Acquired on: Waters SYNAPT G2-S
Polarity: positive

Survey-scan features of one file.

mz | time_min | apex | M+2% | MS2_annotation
326.087 | 1.36 | 1.1e4 | - |
136.040 | 1.36 | 8.1e3 | - |
137.060 | 1.36 | 4.1e3 | - |
196.097 | 1.36 | 3.0e3 | - |
110.061 | 1.36 | 2.8e3 | - |
154.051 | 1.36 | 2.5e3 | - |
217.017 | 1.36 | 2.4e3 | - |
185.043 | 1.36 | 1.8e3 | - |
185.092 | 1.36 | 1.7e3 | - |
234.042 | 1.36 | 1.7e3 | - |
153.066 | 1.41 | 6.6e4 | - |
144.066 | 1.41 | 1.6e4 | - |
218.082 | 1.41 | 8.9e3 | - |
187.058 | 1.41 | 2.8e3 | - |
190.017 | 1.41 | 2.6e3 | - |
276.144 | 1.49 | 2.6e4 | - |
182.068 | 1.49 | 1.1e4 | - |
239.100 | 1.49 | 8.7e3 | - |
181.050 | 1.49 | 7.6e3 | - |
343.063 | 1.49 | 6.1e3 | - |
166.050 | 1.49 | 3.9e3 | - |
149.023 | 1.49 | 3.8e3 | - |
260.149 | 1.55 | 1.3e4 | - |
203.082 | 1.55 | 1.2e4 | - |
218.139 | 1.55 | 1.1e4 | - |
257.113 | 1.55 | 6.9e3 | - |
175.087 | 1.55 | 5.1e3 | - |
407.116 | 1.55 | 5.0e3 | - |
157.076 | 1.55 | 3.1e3 | - |
251.137 | 1.55 | 2.2e3 | - |
158.060 | 1.55 | 2.2e3 | - |
183.052 | 1.63 | 2.8e5 | - |
155.056 | 1.63 | 1.7e4 | - |
124.051 | 1.63 | 8.2e3 | - |
156.064 | 1.63 | 3.5e3 | - |
140.071 | 1.63 | 2.9e3 | - |
167.057 | 1.69 | 1.8e5 | 1 | C6H7N4O2+
154.050 | 1.69 | 7.9e4 | - |
262.165 | 1.69 | 7.2e4 | - |
150.092 | 1.69 | 1.3e4 | - |
110.036 | 1.69 | 9.0e3 | - |
171.088 | 1.69 | 8.3e3 | - |
178.123 | 1.69 | 6.4e3 | - |
125.024 | 1.69 | 4.9e3 | - |
180.102 | 1.69 | 4.3e3 | - |
226.069 | 1.69 | 2.2e3 | - |
120.081 | 1.76 | 5.8e4 | - | C8H10N+
227.103 | 1.76 | 1.1e4 | - |
181.098 | 1.76 | 1.0e4 | - |
118.087 | 1.76 | 8.3e3 | - |
163.087 | 1.76 | 6.6e3 | - |
230.081 | 1.76 | 5.4e3 | - |
116.071 | 1.76 | 5.2e3 | - |
269.113 | 1.76 | 4.5e3 | - |
204.066 | 1.76 | 3.2e3 | - |
138.092 | 1.76 | 2.9e3 | - |
169.097 | 1.76 | 2.7e3 | - |
156.079 | 1.76 | 2.7e3 | - |
325.053 | 1.76 | 2.3e3 | - |
240.101 | 1.76 | 1.9e3 | - |
290.160 | 1.82 | 4.7e4 | - |
256.118 | 1.82 | 3.4e4 | - |
166.086 | 1.82 | 1.6e4 | - |
182.080 | 1.82 | 1.6e4 | - |
184.097 | 1.82 | 9.1e3 | - |
235.080 | 1.82 | 7.6e3 | - |
137.046 | 1.82 | 7.6e3 | - |
288.123 | 1.82 | 7.3e3 | - |
170.081 | 1.82 | 7.1e3 | - |
164.107 | 1.82 | 7.0e3 | - |
253.070 | 1.82 | 5.5e3 | - |
303.096 | 1.82 | 5.2e3 | - |
169.072 | 1.82 | 5.1e3 | - |
231.084 | 1.82 | 5.1e3 | - |
220.061 | 1.82 | 4.6e3 | - |
137.071 | 1.82 | 4.1e3 | - |
224.092 | 1.82 | 4.0e3 | - |
196.097 | 1.82 | 4.0e3 | - |
236.091 | 1.82 | 3.8e3 | - |
339.070 | 1.82 | 3.8e3 | - |
178.087 | 1.82 | 3.7e3 | - |
222.113 | 1.82 | 3.5e3 | - |
209.092 | 1.82 | 3.3e3 | - |
191.082 | 1.82 | 2.5e3 | - |
201.075 | 1.82 | 1.9e3 | - |
381.079 | 1.82 | 1.7e3 | - |
197.067 | 1.88 | 4.1e5 | - |
174.092 | 1.88 | 8.6e4 | - |
302.160 | 1.88 | 5.4e4 | - |
148.113 | 1.88 | 4.3e4 | - |
207.111 | 1.88 | 3.2e4 | - |
223.096 | 1.88 | 1.8e4 | - |
279.134 | 1.88 | 1.5e4 | - |
240.124 | 1.88 | 1.2e4 | - |
173.081 | 1.88 | 1.0e4 | - |
129.055 | 1.88 | 9.7e3 | - |
194.118 | 1.88 | 9.1e3 | - |
237.124 | 1.88 | 9.1e3 | - |
255.084 | 1.88 | 8.8e3 | - |
126.092 | 1.88 | 8.6e3 | - |
192.102 | 1.88 | 7.8e3 | - |
238.107 | 1.88 | 6.9e3 | - |
183.077 | 1.88 | 6.3e3 | - |
222.075 | 1.88 | 6.3e3 | - |
213.124 | 1.88 | 5.7e3 | - |
171.065 | 1.88 | 5.6e3 | - |
178.051 | 1.88 | 4.7e3 | - |
269.150 | 1.88 | 4.1e3 | - |
218.081 | 1.88 | 4.0e3 | - |
224.129 | 1.88 | 3.6e3 | - |
107.050 | 1.88 | 3.5e3 | - |
229.119 | 1.88 | 3.5e3 | - |
213.074 | 1.88 | 3.3e3 | - |
122.028 | 1.88 | 3.2e3 | - |
234.077 | 1.88 | 3.1e3 | - |
168.102 | 1.88 | 2.4e3 | - |
200.071 | 1.88 | 2.2e3 | - |
135.044 | 1.88 | 2.0e3 | - |
210.075 | 1.88 | 1.8e3 | - |
199.095 | 1.88 | 1.8e3 | - |
413.106 | 1.88 | 1.8e3 | - |
216.067 | 1.88 | 1.8e3 | - |
440.156 | 1.88 | 1.7e3 | - |
181.073 | 1.96 | 5.5e5 | - |
188.071 | 1.96 | 4.0e5 | - |
146.061 | 1.96 | 1.7e5 | - |
144.081 | 1.96 | 5.4e4 | - |
118.066 | 1.96 | 4.4e4 | - |
205.097 | 1.96 | 3.3e4 | - |
121.029 | 1.96 | 2.9e4 | - |
399.126 | 1.96 | 2.4e4 | - |
304.151 | 1.96 | 2.3e4 | - |
201.124 | 1.96 | 1.9e4 | - |
360.202 | 1.96 | 1.6e4 | - |
307.127 | 1.96 | 1.6e4 | - |
164.071 | 1.96 | 1.2e4 | - |
136.040 | 1.96 | 1.1e4 | - |
302.196 | 1.96 | 1.1e4 | - |
197.093 | 1.96 | 1.1e4 | - |
283.128 | 1.96 | 9.6e3 | - |
137.060 | 1.96 | 6.6e3 | - |
134.061 | 1.96 | 6.2e3 | - |
195.113 | 1.96 | 5.9e3 | - |
277.116 | 1.96 | 5.8e3 | - |
223.059 | 1.96 | 5.8e3 | - |
284.113 | 1.96 | 5.1e3 | - |
255.134 | 1.96 | 5.0e3 | - |
176.071 | 1.96 | 5.0e3 | - |
160.076 | 1.96 | 4.7e3 | - |
352.103 | 1.96 | 4.4e3 | - |
241.105 | 1.96 | 4.4e3 | - |
267.134 | 1.96 | 4.2e3 | - |
245.099 | 1.96 | 4.1e3 | - |
139.040 | 1.96 | 3.7e3 | - |
211.109 | 1.96 | 3.5e3 | - |
309.142 | 1.96 | 3.5e3 | - |
266.104 | 1.96 | 3.3e3 | - |
262.107 | 1.96 | 3.2e3 | - |
167.071 | 1.96 | 3.0e3 | - |
154.087 | 1.96 | 3.0e3 | - |
209.129 | 1.96 | 3.0e3 | - |
147.079 | 1.96 | 2.6e3 | - |
198.113 | 1.96 | 2.5e3 | - |
111.044 | 1.96 | 2.4e3 | - |
250.108 | 1.96 | 2.4e3 | - |
155.070 | 1.96 | 2.3e3 | - |
145.064 | 1.96 | 2.2e3 | - |
264.087 | 1.96 | 2.2e3 | - |
211.145 | 1.96 | 2.1e3 | - |
279.094 | 1.96 | 2.0e3 | - |
244.097 | 1.96 | 2.0e3 | - |
286.073 | 1.96 | 1.9e3 | - |
117.071 | 1.96 | 1.9e3 | - |
267.083 | 1.96 | 1.9e3 | - |
141.056 | 1.96 | 1.8e3 | - |
211.058 | 2.02 | 2.1e5 | - |
162.056 | 2.02 | 5.3e4 | - | C9H8NO2+
385.147 | 2.02 | 2.4e4 | - |
319.136 | 2.02 | 1.6e4 | - |
163.040 | 2.02 | 1.2e4 | - |
235.108 | 2.02 | 1.1e4 | - |
210.113 | 2.02 | 1.0e4 | - |
190.087 | 2.02 | 9.6e3 | - |
304.048 | 2.02 | 8.7e3 | - |
423.090 | 2.02 | 7.6e3 | - |
136.076 | 2.02 | 7.2e3 | - |
325.126 | 2.02 | 6.7e3 | - |
258.077 | 2.02 | 6.2e3 | - |
125.060 | 2.02 | 5.9e3 | - |
194.081 | 2.02 | 5.2e3 | - |
150.055 | 2.02 | 4.7e3 | - |
370.114 | 2.02 | 4.5e3 | - |
281.150 | 2.02 | 4.4e3 | - |
212.091 | 2.02 | 4.3e3 | - |
261.124 | 2.02 | 4.3e3 | - |
243.171 | 2.02 | 3.5e3 | - |
326.088 | 2.02 | 3.5e3 | - |
183.114 | 2.02 | 3.3e3 | - |
252.087 | 2.02 | 3.3e3 | - |
333.116 | 2.02 | 3.0e3 | - |
225.074 | 2.02 | 2.9e3 | - |
209.080 | 2.02 | 2.5e3 | - |
245.082 | 2.02 | 2.4e3 | - |
283.078 | 2.02 | 2.4e3 | - |
234.113 | 2.02 | 2.4e3 | - |
110.061 | 2.02 | 2.3e3 | - |
383.096 | 2.02 | 2.2e3 | - |
183.101 | 2.02 | 2.0e3 | - |
169.050 | 2.02 | 1.9e3 | - |
338.087 | 2.10 | 1.2e5 | - |
317.120 | 2.10 | 3.7e4 | - |
252.124 | 2.10 | 1.5e4 | - |
153.055 | 2.10 | 1.1e4 | - |
206.118 | 2.10 | 1.1e4 | - |
193.050 | 2.10 | 8.5e3 | - |
327.141 | 2.10 | 6.8e3 | - |
409.111 | 2.10 | 5.5e3 | - |
185.081 | 2.10 | 5.2e3 | - |
285.131 | 2.10 | 4.9e3 | - |
156.102 | 2.10 | 4.8e3 | - |
278.103 | 2.10 | 4.2e3 | - |
167.082 | 2.10 | 3.9e3 | - |
208.097 | 2.10 | 3.7e3 | - |
206.082 | 2.10 | 3.5e3 | - |
147.045 | 2.10 | 3.1e3 | - |
197.080 | 2.10 | 2.8e3 | - |
246.112 | 2.10 | 2.6e3 | - |
306.135 | 2.10 | 2.4e3 | - |
109.066 | 2.10 | 2.3e3 | - |
437.105 | 2.10 | 2.2e3 | - |
231.113 | 2.10 | 2.1e3 | - |
211.096 | 2.10 | 2.0e3 | - |
378.081 | 2.10 | 1.9e3 | - |
209.117 | 2.10 | 1.9e3 | - |
193.086 | 2.10 | 1.9e3 | - |
119.050 | 2.10 | 1.8e3 | - |
292.119 | 2.10 | 1.7e3 | - |
177.055 | 2.16 | 2.7e4 | - |
197.129 | 2.16 | 2.2e4 | - |
192.066 | 2.16 | 1.9e4 | - |
393.079 | 2.16 | 1.6e4 | - |
383.131 | 2.16 | 7.0e3 | - |
365.083 | 2.16 | 6.3e3 | - |
165.055 | 2.16 | 5.4e3 | - |
149.060 | 2.16 | 5.0e3 | - |
423.130 | 2.16 | 4.5e3 | - |
379.099 | 2.16 | 4.5e3 | - |
342.191 | 2.16 | 4.3e3 | - |
232.097 | 2.16 | 4.2e3 | - |
179.071 | 2.16 | 4.2e3 | - |
207.101 | 2.16 | 2.9e3 | - |
407.095 | 2.16 | 2.5e3 | - |
189.054 | 2.16 | 2.5e3 | - |
181.086 | 2.16 | 2.2e3 | - |
161.097 | 2.16 | 2.1e3 | - |
135.081 | 2.16 | 1.8e3 | - |
330.191 | 2.24 | 1.7e5 | - | C16H28NO6+
266.139 | 2.24 | 1.2e5 | - |
243.134 | 2.24 | 4.2e4 | - |
395.094 | 2.24 | 1.7e4 | - |
263.102 | 2.24 | 1.5e4 | - |
207.065 | 2.24 | 1.2e4 | - |
245.092 | 2.24 | 1.1e4 | - |
401.141 | 2.24 | 9.6e3 | - |
145.029 | 2.24 | 7.5e3 | - |
219.064 | 2.24 | 7.3e3 | - |
340.176 | 2.24 | 7.2e3 | - |
229.105 | 2.24 | 7.0e3 | - |
220.061 | 2.24 | 5.7e3 | - |
276.125 | 2.24 | 4.6e3 | - |
259.099 | 2.24 | 4.0e3 | - |
251.090 | 2.24 | 3.8e3 | - |
427.156 | 2.24 | 3.1e3 | - |
235.059 | 2.24 | 3.1e3 | - |
175.149 | 2.24 | 3.0e3 | - |
366.119 | 2.24 | 3.0e3 | - |
427.194 | 2.24 | 2.9e3 | - |
253.106 | 2.24 | 2.8e3 | - |
293.101 | 2.24 | 2.4e3 | - |
249.112 | 2.24 | 2.1e3 | - |
429.172 | 2.24 | 1.8e3 | - |
130.051 | 2.30 | 1.2e6 | - |
265.118 | 2.30 | 7.4e5 | - |
248.092 | 2.30 | 2.2e5 | - |
136.076 | 2.30 | 1.7e5 | - |
129.067 | 2.30 | 1.5e5 | - |
247.108 | 2.30 | 1.2e5 | - |
220.097 | 2.30 | 2.5e4 | - |
300.181 | 2.30 | 1.3e4 | - |
267.122 | 2.30 | 1.2e4 | - |
344.207 | 2.30 | 8.0e3 | - |
180.066 | 2.30 | 6.6e3 | - |
325.175 | 2.30 | 6.5e3 | - |
202.086 | 2.30 | 4.5e3 | - |
340.103 | 2.30 | 4.5e3 | - |
362.085 | 2.30 | 2.4e3 | - |
118.066 | 2.36 | 8.2e4 | - |
105.034 | 2.36 | 4.8e4 | - |
202.048 | 2.36 | 4.4e4 | - |
283.115 | 2.36 | 3.0e4 | - |
226.108 | 2.36 | 1.5e4 | - |
123.045 | 2.36 | 1.2e4 | - |
467.188 | 2.36 | 5.1e3 | - |
225.124 | 2.36 | 4.9e3 | - |
425.178 | 2.36 | 4.8e3 | - |
272.092 | 2.36 | 4.2e3 | - |
263.090 | 2.36 | 4.1e3 | - |
309.131 | 2.36 | 4.0e3 | - |
397.110 | 2.36 | 3.6e3 | - |
349.176 | 2.44 | 9.0e4 | - | C18H25N2O5+
326.197 | 2.44 | 6.2e3 | - |
152.071 | 2.44 | 5.9e3 | - |
113.987 | 2.44 | 2.1e3 | - |
302.196 | 2.50 | 3.1e4 | - |
391.099 | 2.50 | 1.1e4 | - |
239.090 | 2.50 | 7.9e3 | - |
269.136 | 2.50 | 5.5e3 | - |
316.212 | 2.50 | 5.0e3 | - |
297.145 | 2.50 | 3.3e3 | - |
328.175 | 2.50 | 3.0e3 | - |
350.087 | 2.50 | 2.7e3 | - |
441.173 | 2.50 | 2.5e3 | - |
435.089 | 2.50 | 2.4e3 | - |
479.156 | 2.50 | 1.8e3 | - |
225.110 | 2.58 | 1.7e5 | - |
381.117 | 2.58 | 1.2e4 | - |
149.097 | 2.58 | 8.6e3 | - |
411.162 | 2.58 | 7.5e3 | - |
205.086 | 2.58 | 6.5e3 | - |
195.065 | 2.58 | 6.1e3 | - |
167.108 | 2.58 | 3.2e3 | - |
355.101 | 2.58 | 2.7e3 | - |
176.071 | 2.58 | 2.4e3 | - |
107.086 | 2.58 | 2.4e3 | - |
121.102 | 2.58 | 2.3e3 | - |
367.137 | 2.58 | 2.2e3 | - |
105.070 | 2.58 | 1.9e3 | - |
131.086 | 2.58 | 1.9e3 | - |
211.145 | 2.64 | 6.2e4 | - |
374.085 | 2.64 | 4.6e4 | - |
334.092 | 2.64 | 1.0e4 | - |
328.212 | 2.64 | 9.0e3 | - |
288.086 | 2.64 | 6.4e3 | - |
377.084 | 2.64 | 3.1e3 | - |
193.122 | 2.64 | 2.3e3 | - |
373.146 | 2.64 | 2.1e3 | - |
387.126 | 2.64 | 2.1e3 | - |
330.227 | 2.72 | 1.0e4 | - |
237.074 | 2.72 | 4.3e3 | - |
251.126 | 2.72 | 3.4e3 | - |
260.090 | 2.72 | 3.0e3 | - |
147.080 | 2.72 | 1.7e3 | - |
199.022 | 2.78 | 1.2e4 | - |
451.193 | 2.78 | 1.2e4 | - |
177.128 | 2.78 | 8.4e3 | - |
105.034 | 2.78 | 6.6e3 | - |
206.080 | 2.78 | 5.5e3 | - |
429.211 | 2.78 | 5.1e3 | - |
163.007 | 2.78 | 4.3e3 | - |
317.121 | 2.78 | 4.2e3 | - |
265.105 | 2.78 | 3.8e3 | - |
109.065 | 2.78 | 3.5e3 | - |
194.081 | 2.78 | 2.0e3 | - |
148.076 | 2.78 | 1.8e3 | - |
145.102 | 2.78 | 1.7e3 | - |
249.110 | 2.84 | 1.1e4 | - |
239.126 | 2.84 | 4.2e3 | - |
249.074 | 2.84 | 2.6e3 | - |
307.115 | 2.84 | 2.5e3 | - |
183.115 | 2.84 | 1.7e3 | - |
344.207 | 2.92 | 4.8e4 | - |
279.131 | 2.92 | 3.9e4 | - |
273.189 | 2.92 | 1.5e4 | - |
137.060 | 2.92 | 7.9e3 | - |
397.110 | 2.92 | 7.5e3 | - |
130.050 | 2.92 | 6.8e3 | - |
240.123 | 2.92 | 5.9e3 | - |
221.079 | 2.92 | 5.9e3 | - |
407.094 | 2.92 | 4.0e3 | - |
427.194 | 2.92 | 3.9e3 | - |
123.045 | 2.92 | 3.7e3 | - |
129.068 | 2.92 | 3.3e3 | - |
163.076 | 2.92 | 3.1e3 | - |
235.096 | 2.92 | 3.0e3 | - |
287.097 | 2.92 | 2.0e3 | - |
399.126 | 2.97 | 1.5e4 | - |
208.095 | 2.97 | 8.3e3 | - |
223.094 | 2.97 | 7.8e3 | - |
471.219 | 2.97 | 2.6e3 | - |
461.106 | 3.05 | 5.0e3 | - |
463.157 | 3.05 | 4.9e3 | - |
151.076 | 3.05 | 4.9e3 | - |
451.193 | 3.05 | 4.0e3 | - |
323.158 | 3.05 | 3.8e3 | - |
123.081 | 3.05 | 3.8e3 | - |
120.081 | 3.05 | 3.6e3 | - |
463.121 | 3.05 | 2.7e3 | - |
521.235 | 3.11 | 7.8e3 | - |
287.200 | 3.11 | 7.0e3 | - |
395.133 | 3.11 | 3.2e3 | - |
